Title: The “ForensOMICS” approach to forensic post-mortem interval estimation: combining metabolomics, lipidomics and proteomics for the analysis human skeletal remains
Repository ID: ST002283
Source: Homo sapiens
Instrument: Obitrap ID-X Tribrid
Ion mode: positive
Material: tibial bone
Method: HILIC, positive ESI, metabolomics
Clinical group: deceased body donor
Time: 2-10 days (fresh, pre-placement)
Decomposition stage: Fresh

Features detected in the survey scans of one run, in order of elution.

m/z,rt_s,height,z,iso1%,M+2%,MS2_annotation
287.099,208,1.3e6,1,13,-,
265.117,210,2.6e6,-,-,-,Phenylacetylglutamine; C13H16N2O4 [M+H]+
139.050,210,1.2e6,1,7,-,Urocanic acid; C6H6N2O2 [M+H]+
302.134,210,6.7e5,1,13,-,C12H20N3O6+
324.115,210,4.9e5,1,15,-,
283.212,210,4.4e5,1,14,-,
681.492,212,9.3e5,-,-,-,
792.059,212,3.7e5,-,-,-,
246.169,216,4.4e6,-,-,-,
174.123,216,1.6e6,1,7,-,C7H16N3O2+
247.172,218,6.2e5,-,-,-,
130.159,222,1.3e6,-,-,-,
116.070,222,4.8e5,-,-,-,C5H10NO2+
141.065,223,4.8e5,1,5,-,
174.123,225,5.7e6,1,8,2,C7H16N3O2+
571.929,228,4.8e5,-,-,-,
689.490,228,4.6e5,-,-,-,
645.965,228,3.6e5,-,-,-,
166.097,230,3.5e5,1,10,-,C8H12N3O+
293.243,230,1.7e6,1,14,-,Edetol; C14H32N2O4 [M+H]+
184.107,230,9.0e5,1,10,-,C8H14N3O2+
142.122,233,5.3e5,1,7,-,C8H16NO+
172.107,234,4.2e5,1,9,-,C7H14N3O2+
392.190,234,3.5e5,1,15,-,
146.117,236,5.0e5,-,-,-,C7H16NO2+
222.084,237,9.3e5,1,9,-,
421.169,237,7.7e5,1,21,-,
496.339,237,6.4e5,1,31,-,C24H51NO7P+
399.187,237,5.2e5,1,20,-,
327.165,237,4.8e5,1,16,-,
366.174,237,4.6e5,1,14,-,
102.102,241,9.7e6,1,1,-,
524.370,241,1.2e6,1,29,6,LPC 18:0; C26H54NO7P [M+H]+
681.994,241,6.9e5,-,-,-,
293.242,241,3.4e5,1,17,-,C14H32N2O4 [M+H]+
103.105,242,9.3e5,-,-,-,
102.102,243,1.4e7,1,0,-,
130.086,243,7.4e6,1,7,-,C6H12NO2+
101.059,244,5.1e5,-,-,-,
203.138,244,4.2e5,1,11,-,C9H19N2O3+
711.503,244,4.0e5,-,-,-,
130.086,245,3.1e6,-,-,-,C6H12NO2+
160.115,245,5.4e5,-,-,-,
102.102,247,8.3e5,-,-,-,C4H12N3+
160.107,247,8.8e7,1,6,-,C6H14N3O2+
101.059,247,1.3e6,1,6,-,
161.104,247,1.0e6,1,5,-,
128.081,247,5.0e5,-,-,-,
118.086,247,4.0e5,-,-,-,
232.153,248,5.0e6,1,9,-,CAR 4:0; C11H21NO4 [M+H]+
522.354,248,8.1e5,1,27,-,LPC 18:1; C26H52NO7P [M+H]+
173.462,248,6.9e5,-,-,-,
527.903,248,3.6e5,-,-,-,
270.144,249,4.1e5,1,15,-,C12H20N3O4+
140.081,251,6.7e5,1,7,-,
201.123,253,3.8e5,1,10,-,
130.159,253,1.1e6,-,-,-,
196.069,253,6.6e5,1,7,-,
203.138,255,3.5e5,1,7,-,C9H19N2O3+
124.086,256,3.6e5,-,-,-,C6H10N3+
130.159,259,9.1e5,-,-,-,
496.338,261,2.2e6,1,29,5,LPC 16:0; C24H50NO7P [M+H]+
130.158,261,8.6e5,-,-,-,
459.084,263,1.6e6,1,18,49,
523.045,263,7.1e5,1,17,66,
279.069,263,4.0e5,1,12,54,
343.031,263,3.5e5,1,8,44,
296.043,267,1.6e6,1,9,48,
222.084,267,8.0e5,1,11,-,
130.158,269,1.3e6,-,-,-,
418.058,269,8.7e5,1,15,51,
238.042,269,8.0e5,1,7,42,
293.121,270,4.7e5,1,14,-,
254.113,271,3.8e5,1,13,-,C11H16N3O4+
181.144,273,6.6e5,1,11,-,C9H17N4+
195.160,275,1.3e6,1,9,-,
127.097,281,1.6e6,1,5,-,C5H11N4+
238.079,283,4.8e5,-,-,-,
130.158,284,1.2e6,-,-,-,
659.479,284,9.7e5,1,34,-,
637.968,284,6.3e5,-,-,-,
325.232,284,5.8e5,1,19,-,
593.942,284,5.8e5,-,-,-,
667.477,284,5.6e5,1,28,-,
527.401,284,4.8e5,-,-,-,
293.121,286,6.8e5,1,14,-,
254.113,286,5.8e5,1,12,-,C11H16N3O4+
130.158,287,9.2e5,-,-,-,
492.244,287,4.1e5,1,27,-,
593.440,289,7.7e5,1,33,-,
571.427,289,7.4e5,-,-,-,
112.086,289,5.9e5,1,8,-,C5H10N3+
194.128,289,5.1e5,-,-,-,C10H16N3O+
136.061,289,6.2e5,-,-,-,C5H6N5+
645.464,289,5.0e5,-,-,-,
549.916,289,3.5e5,-,-,-,
130.158,292,1.0e6,-,-,-,
329.181,292,9.6e5,1,19,-,C14H25N4O5+
128.081,292,3.1e6,1,5,-,C5H10N3O+
155.129,292,3.9e5,-,-,-,
130.159,294,1.1e6,-,-,-,
158.153,294,9.8e5,1,8,-,
218.138,297,6.1e5,1,11,-,
267.105,297,4.9e5,-,-,-,
130.158,298,1.2e6,-,-,-,
659.981,298,6.9e5,-,-,-,
615.955,298,6.4e5,-,-,-,
492.244,305,2.0e6,1,26,-,
615.453,305,8.7e5,-,-,-,
159.027,306,2.6e6,1,6,-,
295.065,307,5.1e5,1,10,-,
137.045,307,2.5e7,1,0,-,
138.048,307,1.5e6,1,4,-,
138.042,307,4.0e5,-,-,-,
130.159,308,1.3e6,-,-,-,
623.450,308,4.9e5,2,69,-,
733.516,308,3.8e5,-,-,-,
126.054,308,3.7e5,-,-,-,C6H8NO2+
227.124,311,3.6e6,1,9,-,
115.063,311,6.7e5,-,-,-,
114.066,311,6.7e7,1,0,-,C4H8N3O+
115.069,311,3.0e6,1,5,-,
136.048,311,1.1e6,-,-,-,
249.106,311,4.2e5,1,9,-,C8H14N6NaO2+
235.201,315,3.7e5,1,14,-,C11H27N2O3+
160.133,316,1.6e6,1,8,-,C8H18NO2+
637.466,317,9.6e5,-,-,-,
579.425,317,4.6e5,-,-,-,
755.529,317,3.5e5,-,-,-,
126.054,320,4.0e5,-,-,-,C6H8NO2+
130.158,323,1.0e6,-,-,-,
104.106,325,6.0e7,-,-,-,C5H14NO [M]+
104.106,328,1.6e8,1,5,-,C5H14NO [M]+
105.110,328,1.1e7,1,1,-,
207.206,328,6.1e5,-,-,-,
126.054,328,4.7e5,-,-,-,C6H8NO2+
791.557,328,4.6e5,2,115,-,
689.991,328,4.4e5,-,-,-,
104.107,329,1.5e8,1,6,-,C5H14NO [M]+
703.505,329,8.9e5,2,87,-,
748.033,329,8.1e5,-,-,-,
173.460,329,6.8e5,-,-,-,
432.279,329,6.1e5,-,-,-,
734.018,329,5.5e5,-,-,-,
114.066,329,4.0e5,-,-,-,
558.413,329,3.7e5,-,-,-,
104.107,332,7.1e7,-,-,-,C5H14NO [M]+
105.110,335,1.2e6,-,-,-,
126.054,336,3.8e5,-,-,-,C6H8NO2+
130.159,341,1.2e6,-,-,-,
681.492,341,8.9e5,-,-,-,
667.979,341,3.7e5,1,15,-,
725.519,342,7.9e5,2,72,-,
747.532,342,7.0e5,-,-,-,
156.076,342,5.6e5,1,5,-,C6H10N3O2+
549.414,342,5.6e5,-,-,-,
770.046,342,4.9e5,-,-,-,
601.438,342,4.5e5,1,29,-,
126.054,342,4.5e5,-,-,-,C6H8NO2+
476.305,342,4.1e5,-,-,-,
557.411,342,3.7e5,-,-,-,
130.159,344,8.7e5,-,-,-,
130.158,347,1.2e6,-,-,-,
173.460,347,4.8e5,-,-,-,
126.054,347,4.1e5,-,-,-,C6H8NO2+
146.081,348,4.4e5,-,-,-,C6H12NO3+
104.107,351,1.2e6,-,-,-,
769.545,356,5.7e5,-,-,-,
130.098,361,2.0e6,-,-,-,C5H12N3O+
112.087,365,1.3e6,-,-,-,
126.054,366,4.2e5,-,-,-,C6H8NO2+
112.086,369,2.9e6,1,6,-,
130.097,370,1.7e7,1,5,-,C5H12N3O+
126.054,375,5.0e5,1,8,-,C6H8NO2+
104.106,376,5.4e5,-,-,-,C5H14NO+
217.129,377,8.1e5,1,9,-,
204.122,377,4.7e6,1,10,-,Acetylcarnitine; C9H17NO4 [M+H]+
130.158,378,1.4e6,-,-,-,
104.107,387,5.1e5,-,-,-,
130.158,388,8.6e5,-,-,-,
493.228,391,2.2e6,1,27,5,
104.106,394,4.6e5,-,-,-,
126.054,396,4.7e5,-,-,-,C6H8NO2+
173.460,396,4.3e5,-,-,-,
147.120,397,4.2e5,-,-,-,
104.107,397,3.6e5,-,-,-,
146.117,398,5.9e6,-,-,-,
130.159,398,1.5e6,-,-,-,
388.254,398,4.8e5,-,-,-,
309.237,398,4.1e5,1,13,-,C14H33N2O5+
199.071,400,3.8e5,1,10,-,C8H11N2O4+
238.079,400,8.7e5,1,9,-,
216.097,400,5.6e5,1,8,-,C8H14N3O4+
145.097,404,5.1e5,-,-,-,
549.265,407,8.1e5,1,31,6,C25H37N6O8+
137.070,407,1.6e6,1,7,-,C7H9N2O+
303.883,407,5.2e5,-,-,-,
712.328,408,4.2e5,1,42,13,
172.119,408,9.1e5,1,7,-,
493.228,409,5.9e6,1,25,5,
